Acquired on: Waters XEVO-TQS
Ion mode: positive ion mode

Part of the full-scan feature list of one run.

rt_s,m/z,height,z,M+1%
401,657.362,1.3e8,-,-
401,655.506,1.3e8,-,-
401,657.426,1.3e8,-,-
401,655.634,1.3e8,-,-
401,655.570,1.3e8,-,-
401,656.338,1.3e8,-,-
401,657.490,1.2e8,-,-
401,657.554,1.1e8,-,-
401,657.618,1.1e8,-,-
401,656.210,1.0e8,-,-
401,657.682,9.8e7,-,-
405,145.272,1.3e8,-,-
405,144.504,1.3e8,-,-
411,145.336,1.3e8,-,-
411,146.873,1.3e8,-,-
411,146.937,1.3e8,-,-
411,147.001,1.3e8,-,-
411,147.065,1.3e8,-,-
411,147.130,1.3e8,-,-
411,146.617,1.3e8,-,-
411,146.681,1.3e8,-,-
411,146.745,1.3e8,-,-
411,146.809,1.3e8,-,-
413,147.258,1.3e8,-,-
413,147.194,1.3e8,-,-
413,146.553,1.3e8,-,-
417,146.489,1.3e8,-,-
417,144.440,1.3e8,-,-
417,146.425,1.2e8,-,-
419,565.557,1.3e8,-,-
419,565.493,1.3e8,-,-
419,565.429,1.3e8,-,-
419,565.365,1.3e8,-,-
419,565.301,1.3e8,-,-
419,565.237,1.3e8,-,-
419,543.597,1.3e8,-,-
419,543.533,1.3e8,-,-
419,543.469,1.3e8,-,-
419,543.405,1.3e8,-,-
419,543.341,1.3e8,-,-
419,543.277,1.3e8,-,-
419,543.213,1.3e8,-,-
419,587.452,1.3e8,-,-
419,587.388,1.3e8,-,-
419,543.149,1.3e8,-,-
419,543.661,1.3e8,-,-
419,543.725,1.3e8,-,-
419,565.621,1.3e8,-,-
419,543.789,1.3e8,-,-
419,543.085,1.3e8,-,-
419,543.853,1.3e8,-,-
419,542.957,1.3e8,-,-
419,543.917,1.2e8,-,-
419,543.021,1.2e8,-,-
419,542.893,1.1e8,-,-
421,477.269,1.3e8,-,-
421,499.614,1.3e8,-,-
421,499.550,1.3e8,-,-
421,499.486,1.3e8,-,-
421,499.422,1.3e8,-,-
421,499.358,1.3e8,-,-
421,499.294,1.3e8,-,-
421,499.230,1.3e8,-,-
421,499.166,1.3e8,-,-
421,499.101,1.3e8,-,-
421,499.037,1.3e8,-,-
421,498.781,1.3e8,-,-
421,521.638,1.3e8,-,-
421,521.574,1.3e8,-,-
421,521.510,1.3e8,-,-
421,521.445,1.3e8,-,-
421,521.381,1.3e8,-,-
421,521.318,1.3e8,-,-
421,521.253,1.3e8,-,-
421,521.189,1.3e8,-,-
421,521.125,1.3e8,-,-
421,521.061,1.3e8,-,-
421,520.997,1.3e8,-,-
421,521.702,1.3e8,-,-
421,521.830,1.3e8,-,-
421,521.766,1.3e8,-,-
421,499.806,1.3e8,-,-
421,848.266,1.3e8,-,-
421,848.010,1.3e8,-,-
421,847.946,1.3e8,-,-
421,847.882,1.3e8,-,-
421,848.522,1.3e8,-,-
421,849.738,1.3e8,-,-
421,849.674,1.3e8,-,-
421,849.610,1.3e8,-,-
421,849.546,1.3e8,-,-
421,849.482,1.3e8,-,-
421,849.418,1.3e8,-,-
421,849.354,1.3e8,-,-
421,849.290,1.3e8,-,-
421,849.226,1.3e8,-,-
421,849.162,1.3e8,-,-
421,849.098,1.3e8,-,-
421,849.034,1.3e8,-,-
421,848.970,1.3e8,-,-
